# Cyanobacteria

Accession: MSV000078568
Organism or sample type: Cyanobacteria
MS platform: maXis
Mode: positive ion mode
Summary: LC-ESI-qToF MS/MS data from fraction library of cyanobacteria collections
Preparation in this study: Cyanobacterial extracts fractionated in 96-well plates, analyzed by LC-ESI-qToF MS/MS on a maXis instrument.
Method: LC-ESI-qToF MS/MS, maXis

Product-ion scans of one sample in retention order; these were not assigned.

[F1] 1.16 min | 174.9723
Mass|Relative intensity %
97.9937|50
98.9908|10
99.9864|4
106.9996|73
107.9975|9
116.0046|100
117.0039|11
120.9398|6
125.0082|7
129.9897|9
137.0012|33
138.0012|8
138.9502|5
146.0066|43
156.9612|8
158.9592|6
173.0763|6
174.9717|10

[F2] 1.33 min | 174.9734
Mass|Relative intensity %
97.9942|41
106.9991|83
107.0262|6
107.9961|6
116.0046|100
117.0089|6
118.0031|6
125.0093|11
128.9570|6
133.9776|6
137.0021|26
138.0001|9
146.0068|53
147.0021|10
149.1003|7
154.9529|5
156.9629|8
174.9698|16

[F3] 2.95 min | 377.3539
Mass|Relative intensity %
206.1379|7
209.1234|11
228.1389|8
239.0588|7
244.1136|6
261.1721|6
285.1332|6
289.0450|6
297.1904|7
323.0964|8
357.1544|8
357.2016|10
359.3399|8
360.2255|7
362.2410|7
374.6877|6
375.2075|18
377.3528|100

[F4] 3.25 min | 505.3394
Mass|Relative intensity %
134.1133|9
136.9726|11
141.0557|9
144.1191|9
197.1219|13
197.1677|11
207.1479|11
214.1236|14
215.0878|11
229.1621|9
315.2455|10
437.2607|10
486.2697|9
487.3691|9
489.4172|10
503.2469|10
503.3217|10
505.3365|100

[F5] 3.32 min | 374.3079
Mass|Relative intensity %
105.0691|9
109.0992|9
230.1271|6
258.2271|8
270.2442|8
276.1013|6
276.1575|7
278.0891|9
289.0956|7
289.9829|6
342.2718|22
354.2171|6
356.2340|10
357.3029|6
372.1795|12
372.2537|9
372.3218|8
374.3035|100

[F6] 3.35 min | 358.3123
Mass|Relative intensity %
119.0844|9
147.0789|6
149.1319|7
157.0982|6
163.1449|7
164.1098|6
179.1033|7
183.1156|6
241.1342|6
243.1318|7
254.1214|6
280.0309|8
287.0890|6
310.2262|7
328.2576|6
328.8420|6
343.1829|6
358.3105|100

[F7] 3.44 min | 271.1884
Mass|Relative intensity %
107.0859|7
117.0688|7
141.0014|7
156.0349|7
164.0309|9
175.0723|7
175.1461|7
177.0908|7
179.0821|11
203.1100|8
206.0666|7
216.1906|7
227.1233|8
243.1692|11
245.0619|8
246.1454|8
253.1897|7
271.1875|100

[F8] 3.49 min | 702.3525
Mass|Relative intensity %
155.0741|10
188.0775|9
273.1526|10
323.2215|11
329.1574|14
344.1459|9
382.1715|12
413.1877|12
423.1591|10
508.2588|9
526.2573|15
537.2487|9
554.2538|11
620.3344|16
620.3738|17
638.3443|30
639.3456|31
702.3539|100

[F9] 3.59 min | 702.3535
Mass|Relative intensity %
263.1158|2
284.0909|2
311.1453|3
382.1841|4
388.1711|2
423.2334|2
441.2383|2
490.2537|2
508.2518|3
525.2670|3
526.2629|3
554.2506|3
602.3326|3
604.3315|2
620.3333|3
638.3502|14
639.3505|5
702.3490|100

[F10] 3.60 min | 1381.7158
Mass|Relative intensity %
375.2269|7
409.1155|6
443.2279|7
478.3272|8
505.0831|6
638.3654|7
702.3463|100
702.5897|7
703.3548|39
704.3453|16
705.2934|7
705.3395|5
708.3182|6
783.3110|6
1055.8821|6
1093.1797|9
1127.7603|6
1156.4403|6

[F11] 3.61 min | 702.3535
Mass|Relative intensity %
269.1383|6
355.1809|6
410.2181|6
413.1756|9
423.2312|6
424.2041|6
441.2470|8
489.2474|7
508.2468|6
526.2593|19
527.2766|6
554.2574|18
620.3333|13
621.3408|6
638.3535|73
639.3567|25
640.3545|9
702.3488|100

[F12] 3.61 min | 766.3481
Mass|Relative intensity %
195.1024|12
312.1541|9
326.1807|9
349.0894|9
395.1650|10
441.2442|10
474.1974|9
507.2538|9
525.2699|10
572.2481|14
590.2609|19
650.1096|9
666.3366|19
682.2396|16
685.3395|23
702.3416|51
703.3480|20
766.3465|100

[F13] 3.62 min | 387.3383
Mass|Relative intensity %
99.0950|8
109.1055|9
136.9774|8
157.0610|8
166.0638|8
179.1514|10
242.0595|8
246.8517|13
277.1777|25
290.8890|8
326.9756|9
332.1786|9
354.1464|8
369.1634|9
369.3250|41
370.3280|10
385.2520|9
387.3341|100

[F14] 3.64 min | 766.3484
Mass|Relative intensity %
113.0658|8
403.2247|9
405.2202|8
405.2563|9
441.1775|10
442.2651|9
523.9128|8
569.1198|8
572.2374|9
577.3589|9
618.2633|16
644.3217|10
660.2828|8
666.3218|11
702.3412|45
703.3580|16
704.3479|10
766.3478|100

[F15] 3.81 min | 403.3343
Mass|Relative intensity %
112.0986|5
195.1106|4
217.1192|4
243.1102|4
258.1295|4
287.2503|5
332.8316|5
346.2021|4
362.0327|4
367.1670|4
371.1808|4
371.3056|39
372.3145|12
385.3197|15
386.3245|8
401.1860|4
401.2266|4
403.3324|100

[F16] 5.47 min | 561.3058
Mass|Relative intensity %
101.0023|3
241.0852|3
287.0963|3
294.1946|3
315.2212|3
349.3203|3
396.2762|3
397.2435|3
415.1165|3
436.0719|3
459.2946|3
479.5698|3
493.1199|3
505.0933|4
529.8802|3
558.3323|4
558.4733|3
561.3034|100

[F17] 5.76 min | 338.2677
Mass|Relative intensity %
118.0743|4
134.0786|4
137.0773|4
147.1185|4
158.9571|4
163.1092|4
191.0919|5
194.1164|4
249.1795|5
259.1205|5
261.1531|5
268.1038|4
277.1808|9
281.1142|5
282.1329|4
323.1945|16
336.2496|9
338.2652|100

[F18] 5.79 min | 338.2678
Mass|Relative intensity %
98.9820|2
131.0880|3
133.0642|2
133.0963|2
141.0793|2
145.0979|3
165.1100|4
185.0951|3
237.9184|2
250.8734|2
259.1687|3
260.2368|2
277.1784|6
318.2383|3
323.1947|8
324.2000|2
336.2423|6
338.2656|100

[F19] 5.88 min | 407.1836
Mass|Relative intensity %
177.1696|8
178.1246|8
192.9040|7
193.0810|13
227.1060|7
257.0490|7
271.1566|8
279.2357|7
310.0898|9
347.1398|7
355.0346|8
363.1964|8
366.9650|9
368.3542|13
396.1807|9
404.6819|7
405.1867|16
407.1808|100

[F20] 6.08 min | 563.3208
Mass|Relative intensity %
164.8298|7
190.0124|7
236.1016|6
244.1386|6
294.2402|16
295.2431|16
302.1573|7
309.3193|5
371.1212|7
380.6794|6
381.2426|6
474.4704|6
477.3186|8
481.0874|6
504.1808|7
544.3308|11
560.7988|6
563.3202|100

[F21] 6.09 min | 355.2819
Mass|Relative intensity %
109.0619|7
111.0454|7
131.0790|6
137.0598|24
151.0789|7
163.1120|13
163.1476|7
165.0919|8
175.1040|7
185.1386|8
221.1824|8
231.1702|7
263.2403|7
277.1811|100
278.1851|19
307.0935|7
335.2108|7
355.2838|16

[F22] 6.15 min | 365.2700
Mass|Relative intensity %
135.0762|8
138.0695|11
149.0639|8
152.0800|15
161.1000|9
195.1385|10
200.0625|8
235.1515|11
249.1931|9
264.2110|14
296.1503|10
327.2021|27
345.2090|16
347.2528|25
348.2941|10
350.2283|7
350.2729|7
365.2689|100

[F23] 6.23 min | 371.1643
Mass|Relative intensity %
91.0547|3
133.9682|3
157.1035|3
229.1938|3
268.9686|5
269.2233|3
288.9249|3
290.1462|3
293.2088|7
305.2113|5
314.2583|3
327.1967|13
328.2005|6
345.2046|3
346.2116|8
346.2729|3
354.3290|4
371.1638|100

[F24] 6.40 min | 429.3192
Mass|Relative intensity %
109.1040|7
121.1044|8
130.0648|9
161.1340|7
163.1529|8
201.0973|11
201.1735|7
211.1637|7
221.1176|7
229.0632|8
240.2301|7
305.2065|8
315.2921|7
365.3242|7
379.3374|8
388.7019|7
393.3451|7
429.3188|100

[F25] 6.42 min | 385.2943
Mass|Relative intensity %
99.9886|7
107.9734|6
124.9876|5
133.1034|6
149.1393|7
163.1451|8
176.9710|6
185.0168|6
221.7571|7
229.1985|6
274.1662|11
281.2149|7
307.1983|5
339.1873|7
366.3288|6
383.1610|22
383.2712|10
385.2923|100

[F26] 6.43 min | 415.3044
Mass|Relative intensity %
110.1078|10
144.1073|10
147.0804|8
175.0514|7
183.1401|9
185.1956|8
304.2507|7
326.2670|9
337.6605|7
371.1615|7
412.2532|8
412.2841|10
412.3432|8
413.1843|7
413.2854|5
415.3025|100

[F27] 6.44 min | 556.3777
Mass|Relative intensity %
126.0915|8
174.9882|8
209.0574|10
214.0918|9
216.0942|8
220.1506|9
247.0894|9
247.1333|9
264.2078|8
306.2432|9
315.2811|8
371.1597|8
372.9141|8
389.7656|9
443.7610|10
498.3613|9
507.8522|13
556.3712|100

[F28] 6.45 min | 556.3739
Mass|Relative intensity %
188.0641|3
188.9191|3
234.1329|4
260.1308|3
346.2462|3
371.1629|3
392.2010|3
419.2092|3
428.2180|4
447.7186|3
460.3405|4
473.0705|4
477.3297|3
479.1940|3
500.3530|3
502.2335|4
507.5016|4
556.3699|100

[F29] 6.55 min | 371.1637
Mass|Relative intensity %
106.0485|6
109.1058|5
142.0815|5
167.0453|6
171.0589|5
189.1797|5
224.1587|5
276.1518|5
285.1541|5
304.8799|5
327.1969|9
342.6975|5
352.2275|6
354.2708|6
354.2970|6
354.3269|6
368.2175|5
371.1630|100

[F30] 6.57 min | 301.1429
Mass|Relative intensity %
121.0955|8
129.0702|7
132.0836|7
201.1226|7
203.1742|6
206.9276|6
257.1322|7
258.2792|7
261.0566|7
279.1523|9
281.1482|7
282.2707|7
293.1714|7
298.3466|7
299.1172|8
299.1814|7
299.2980|9
301.1399|100

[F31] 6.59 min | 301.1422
Mass|Relative intensity %
109.1013|8
145.1052|14
157.1008|7
159.0728|9
177.0133|8
179.9595|7
180.9942|7
183.1131|9
206.0608|7
221.0728|8
247.2489|8
248.9888|7
250.9366|9
258.2758|18
279.1569|33
298.1848|7
299.2020|13
301.1413|100

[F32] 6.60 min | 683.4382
Mass|Relative intensity %
175.1514|8
178.0582|8
235.0568|7
244.1416|7
272.9029|7
329.1708|7
331.1744|8
373.2791|7
409.1120|7
428.1650|8
428.2433|11
557.2787|8
605.4055|7
608.9414|8
610.2387|10
613.3895|7
680.4469|10
683.4301|100

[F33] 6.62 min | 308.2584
Mass|Relative intensity %
121.0999|6
141.0251|6
149.0615|7
165.1622|7
169.1299|8
178.1565|6
179.0662|6
196.9946|6
200.9870|6
236.1353|7
265.1144|6
292.2688|5
292.7692|6
303.1477|7
306.1282|4
306.1770|8
306.2511|6
308.2563|100

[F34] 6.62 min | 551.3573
Mass|Relative intensity %
105.0688|8
127.0722|8
149.0274|11
170.0916|8
199.1094|10
200.9588|12
246.1080|8
257.2725|10
266.1752|11
267.1567|8
287.1434|7
313.2734|17
422.3167|8
455.2384|8
479.2644|8
505.1645|8
531.2919|9
551.3519|100

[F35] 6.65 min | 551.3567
Mass|Relative intensity %
107.0921|8
161.0570|9
167.0732|11
192.1749|11
195.1191|10
263.1204|8
267.1469|8
293.1371|10
370.8413|8
383.1648|9
392.1463|8
403.2397|9
445.7084|12
475.3205|10
480.1754|9
523.2665|10
532.4117|9
551.3559|100

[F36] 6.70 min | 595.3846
Mass|Relative intensity %
200.0989|11
230.1136|7
232.0914|4
246.1108|4
261.1752|5
270.3180|4
276.9685|4
345.7576|4
369.2826|5
377.1572|5
393.2502|5
456.2150|5
469.2358|6
509.2808|8
511.2794|5
527.3440|5
557.1138|4
595.3786|100

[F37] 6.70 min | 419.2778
Mass|Relative intensity %
155.0642|6
168.1450|7
181.1025|7
183.1237|8
187.1642|7
199.1063|6
235.1153|7
257.0200|6
280.0808|6
285.1812|7
293.1333|6
307.1961|9
307.2327|7
313.1884|8
328.1567|6
417.2270|7
417.3327|7
419.2762|100

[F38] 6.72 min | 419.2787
Mass|Relative intensity %
121.0997|5
127.0855|4
142.0573|6
214.2691|7
224.0716|5
229.1770|5
259.1174|5
293.1333|6
308.2487|5
317.1653|4
318.1701|5
335.2686|6
343.2234|5
347.1802|5
383.0747|5
384.2598|5
409.3290|5
419.2764|100

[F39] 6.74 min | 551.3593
Mass|Relative intensity %
156.0753|1
171.1001|1
183.0322|1
187.0880|1
199.0923|2
216.1583|1
287.1426|1
367.8805|1
412.2013|1
416.2196|1
425.2284|1
465.2391|3
465.7831|1
466.2805|2
514.7870|1
548.2939|1
548.4374|1
551.3556|100

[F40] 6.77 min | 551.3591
Mass|Relative intensity %
135.1132|1
147.1117|1
171.0613|3
183.0942|1
188.0668|1
215.0818|1
218.9355|1
226.9501|1
243.1185|1
269.1709|1
289.2043|1
465.2444|1
466.2490|1
511.2305|1
520.8017|1
543.8665|1
548.3549|1
551.3563|100

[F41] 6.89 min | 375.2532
Mass|Relative intensity %
163.1526|8
177.1165|9
195.1220|22
226.9529|8
249.0766|8
288.9232|8
301.1476|10
321.1816|11
329.2393|8
340.2140|7
350.0789|8
355.2781|7
357.2202|7
367.6895|9
372.3450|8
373.1753|7
375.2516|100

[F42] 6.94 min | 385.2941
Mass|Relative intensity %
103.0486|8
124.1145|8
136.9703|10
137.0961|7
226.1800|7
257.0712|9
259.2586|9
278.2055|9
316.2676|7
325.1173|10
341.2137|7
357.2317|7
367.1707|5
369.9792|8
383.1862|11
383.3110|6
385.2941|100

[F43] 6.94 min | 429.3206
Mass|Relative intensity %
156.9935|8
183.1103|7
213.1490|8
221.0471|10
226.9530|13
247.1893|10
262.1411|9
303.1301|9
314.9240|7
365.6621|10
375.2349|8
385.1709|13
386.1770|10
387.1840|9
426.7534|8
427.2606|9
427.3046|8
429.3161|100

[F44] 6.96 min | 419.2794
Mass|Relative intensity %
127.0847|2
127.1517|2
133.0848|3
141.1668|1
149.0273|1
177.1133|3
195.1248|2
215.0420|1
236.0097|2
239.1491|11
240.1499|2
271.2601|2
317.1814|1
319.2229|1
345.2880|1
375.0036|1
377.2192|2
419.2762|100

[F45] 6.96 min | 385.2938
Mass|Relative intensity %
95.0963|7
129.0700|7
140.0717|7
142.9174|6
173.0582|8
181.0986|6
269.0532|6
305.9330|6
342.2251|5
347.0172|7
351.0517|7
385.2907|100

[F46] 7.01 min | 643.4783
Mass|Relative intensity %
95.0516|8
177.1536|7
220.9425|6
221.1644|7
328.1315|6
330.2223|7
331.1960|6
335.2181|6
336.0856|7
344.3233|7
422.1853|6
470.3603|8
520.3245|6
535.1105|6
542.0805|6
578.3060|7
641.4702|10
643.4742|100

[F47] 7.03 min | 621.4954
Mass|Relative intensity %
125.1323|9
151.1464|12
346.1396|6
363.3535|6
369.1571|7
379.3935|9
387.4012|14
388.3971|7
405.4094|32
406.4197|12
423.4208|26
424.4213|9
441.4292|19
443.4398|7
459.4401|100
460.4438|35
619.4318|20
621.4866|13

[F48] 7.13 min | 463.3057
Mass|Relative intensity %
98.0339|3
133.0833|4
172.0725|3
177.1102|12
193.0836|2
213.1345|3
245.1470|3
271.2717|3
283.1746|5
290.1458|3
337.1631|3
383.3321|3
398.1717|4
410.3487|3
421.3557|4
422.1772|3
460.3652|3
463.3040|100

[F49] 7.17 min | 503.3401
Mass|Relative intensity %
139.1475|58
150.9652|44
233.1595|57
270.2461|46
273.1791|45
324.0380|49
331.7214|45
401.3632|48
415.1816|45
422.1691|47
425.2048|46
435.6765|52
442.3530|56
457.2488|50
459.2996|68
471.2544|45
490.3070|45
501.3461|100

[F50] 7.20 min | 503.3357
Mass|Relative intensity %
189.0451|40
287.1228|56
293.1198|45
311.2578|48
328.2177|51
345.2324|42
346.1205|49
359.2168|53
390.2485|44
393.2108|46
398.1716|44
399.1849|54
433.1997|44
459.3031|66
470.7791|49
501.3349|100
501.3937|68
503.3344|84

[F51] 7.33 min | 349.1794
Mass|Relative intensity %
121.1041|5
145.1028|5
235.1299|6
243.0325|5
261.2235|5
267.9834|7
271.0581|6
271.3214|5
272.0387|5
288.2335|5
303.1647|6
313.1709|5
313.8299|7
330.2545|9
342.1772|6
347.0876|5
347.1877|6
349.1776|100

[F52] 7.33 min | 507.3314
Mass|Relative intensity %
108.0891|9
119.0582|13
221.1394|11
258.8933|9
264.1266|9
316.2710|9
325.1029|11
325.6989|10
367.0945|9
368.7437|9
381.1927|14
473.3045|9
483.2766|10
490.0161|9
497.7788|10
504.7681|9
505.7598|10
507.3255|100

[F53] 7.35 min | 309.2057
Mass|Relative intensity %
90.1245|6
122.1292|6
165.0522|7
178.1273|7
216.0648|8
221.1508|12
226.9547|6
235.1759|7
252.1995|6
266.1362|7
268.9032|9
271.1632|7
272.8701|6
277.1874|6
298.2124|6
307.2401|9
307.2645|6
309.2033|100

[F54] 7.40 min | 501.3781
Mass|Relative intensity %
159.0779|3
226.9504|4
267.2120|3
271.1665|3
359.2067|7
361.2343|3
381.1921|3
415.1811|3
430.9289|3
431.7598|4
433.3037|3
456.2708|3
458.2611|3
474.2233|3
482.3804|5
496.4612|4
499.2682|4
501.3763|100

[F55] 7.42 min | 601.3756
Mass|Relative intensity %
178.0344|13
203.0548|41
237.1642|9
309.2920|12
325.2397|10
381.3172|10
385.1819|10
420.1478|10
421.1887|13
438.7525|9
448.1871|11
519.3361|10
569.3817|9
579.1544|9
583.3542|11
584.3530|10
597.3965|12
601.3755|100

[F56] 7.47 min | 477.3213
Mass|Relative intensity %
56.9506|11
225.1530|4
239.1664|6
243.1256|6
283.1671|9
284.1660|5
292.8983|7
313.2691|5
358.6625|5
376.1453|6
392.2563|5
409.2046|5
429.2798|5
461.3179|7
474.3393|5
475.3005|5
475.3288|14
477.3174|100

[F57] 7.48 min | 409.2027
Mass|Relative intensity %
100.1100|10
123.0834|7
197.0084|9
199.1120|10
208.0598|7
263.7192|12
282.0596|9
297.1854|7
300.1952|8
311.1349|8
315.1570|9
349.0482|9
349.1978|27
350.2094|8
365.1712|7
394.3444|8
395.3687|7
409.2015|100

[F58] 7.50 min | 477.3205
Mass|Relative intensity %
133.0802|6
198.1469|6
201.0093|6
209.8117|6
215.0885|6
283.1804|9
310.1666|7
324.2993|6
325.8931|7
332.7043|6
356.1789|6
378.2208|7
395.3606|6
409.2082|7
410.2113|6
444.3307|7
450.9418|8
477.3197|100

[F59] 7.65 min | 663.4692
Mass|Relative intensity %
184.0784|7
248.0600|8
276.9354|7
294.9354|8
336.1732|10
373.9059|7
465.7487|7
536.3958|7
609.5502|7
622.1351|7
629.4041|7
631.4185|7
643.9275|8
660.4993|7
661.3690|7
661.4134|8
661.5604|9
663.4621|100

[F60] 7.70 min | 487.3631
Mass|Relative intensity %
125.0586|10
126.0935|8
135.0784|8
185.0951|8
238.0964|9
280.3307|8
304.2606|8
314.8849|9
319.2262|7
399.1968|8
405.3082|9
405.3442|9
435.9338|7
446.4982|8
485.2459|15
485.3430|6
487.3608|100

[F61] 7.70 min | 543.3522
Mass|Relative intensity %
163.1474|13
169.0831|10
177.1032|11
185.1303|11
238.9879|14
284.1290|11
301.2166|11
317.2911|11
339.9790|11
352.2010|12
354.1797|11
369.2596|12
465.3363|11
479.4380|12
498.4938|13
509.4135|15
541.3472|19
543.3481|100

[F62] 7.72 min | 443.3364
Mass|Relative intensity %
109.1014|3
163.1070|3
177.1644|4
195.1164|3
231.0554|3
237.1488|4
294.2082|4
296.6850|4
303.0541|4
307.7253|3
310.1601|3
345.2513|4
357.1154|4
357.7137|4
361.2458|3
372.1727|4
404.9883|3
443.3342|100

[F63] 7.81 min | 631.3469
Mass|Relative intensity %
95.0875|9
141.0534|9
153.0265|7
237.1916|8
331.3303|6
359.3756|7
387.3945|13
405.4053|31
423.4201|15
440.4841|10
441.4224|13
459.4398|100
460.4461|13
614.3809|10
627.4589|7
628.4730|7
628.5861|8
631.3471|9

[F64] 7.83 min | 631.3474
Mass|Relative intensity %
109.1013|7
133.1056|7
141.0519|6
153.1618|7
277.2965|6
306.2707|6
381.3666|7
387.3895|12
388.4106|7
397.3578|6
405.4108|40
423.4239|12
459.4408|100
460.4432|16
511.3871|11
512.4000|9
628.5605|7
629.5689|8

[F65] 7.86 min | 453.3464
Mass|Relative intensity %
155.1784|41
222.0979|44
271.1664|44
278.0761|44
288.1221|43
321.1915|51
327.1266|47
385.1698|41
415.3130|56
435.3746|83
450.3423|100
453.3438|65

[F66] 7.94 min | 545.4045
Mass|Relative intensity %
102.0671|10
133.0644|10
149.1441|9
188.0286|9
193.0147|10
244.1636|9
313.2770|10
365.3352|11
400.2599|8
413.2386|8
457.1514|8
472.2127|10
502.7831|10
511.3426|11
513.3713|8
534.4023|8
543.3801|56
545.4019|100

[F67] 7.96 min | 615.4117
Mass|Relative intensity %
149.0929|12
203.0532|57
204.0503|10
301.2423|12
338.3261|11
379.3367|13
384.1431|11
561.7227|13
583.3716|11
596.3843|12
597.3737|25
598.3745|36
599.3676|16
600.4565|12
601.5135|15
613.4658|47
613.5633|14
615.4156|100

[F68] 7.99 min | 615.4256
Mass|Relative intensity %
120.0987|10
165.1109|8
203.0520|21
208.0224|9
235.1268|9
286.2264|8
320.2941|8
337.3229|21
357.1225|8
387.1721|9
535.2855|8
595.5291|8
597.3792|21
612.8914|10
613.3251|18
613.4579|22
613.5665|14
615.4221|100

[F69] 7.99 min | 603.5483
Mass|Relative intensity %
67.0326|7
86.0912|7
185.1033|9
203.0491|12
215.0945|7
274.1899|7
282.2744|10
311.3048|33
359.2998|7
418.2808|7
468.2864|8
515.2521|7
545.4919|8
551.3507|7
571.5187|24
572.5195|6
601.4119|12
603.5443|100

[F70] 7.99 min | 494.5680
Mass|Relative intensity %
179.1033|4
183.1183|4
240.2450|4
241.2734|5
243.2932|8
270.3207|4
273.6990|4
283.1743|6
298.2775|4
306.1836|4
363.8527|5
412.2174|4
432.8064|4
446.0779|4
479.3818|4
491.3385|10
492.3301|14
494.5642|100

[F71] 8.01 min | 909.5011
Mass|Relative intensity %
226.9500|6
301.0891|10
315.1118|8
363.1660|6
557.2639|7
561.2135|7
627.3041|6
713.3609|17
714.3491|7
737.3555|10
738.3576|7
765.3934|6
781.4029|6
864.4699|7
865.4496|9
891.5085|6
905.4860|6
909.4959|100

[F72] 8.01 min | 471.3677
Mass|Relative intensity %
95.0788|4
133.0689|4
156.0747|3
219.0356|4
233.1535|3
273.1825|5
291.1707|4
324.7443|3
328.1533|3
328.9867|6
387.2076|4
432.1692|4
453.3377|4
467.7915|4
468.4590|4
468.5418|6
469.3386|5
471.3640|100

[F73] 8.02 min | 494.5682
Mass|Relative intensity %
111.1209|5
145.0501|6
177.0874|6
204.9509|6
237.2191|6
292.9223|5
312.0942|5
348.2568|7
401.2916|6
448.7556|6
461.3011|5
462.2677|5
480.4021|5
491.2909|7
491.3370|12
492.2920|5
492.3313|5
494.5623|100

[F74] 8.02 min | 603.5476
Mass|Relative intensity %
109.1013|9
119.0845|11
135.1249|11
147.1223|11
183.1184|9
203.0506|13
205.0792|9
213.2130|9
282.2800|15
299.2954|16
311.3080|63
312.3074|29
313.3075|14
314.2780|9
487.4644|9
572.5198|11
601.4014|17
603.5457|100
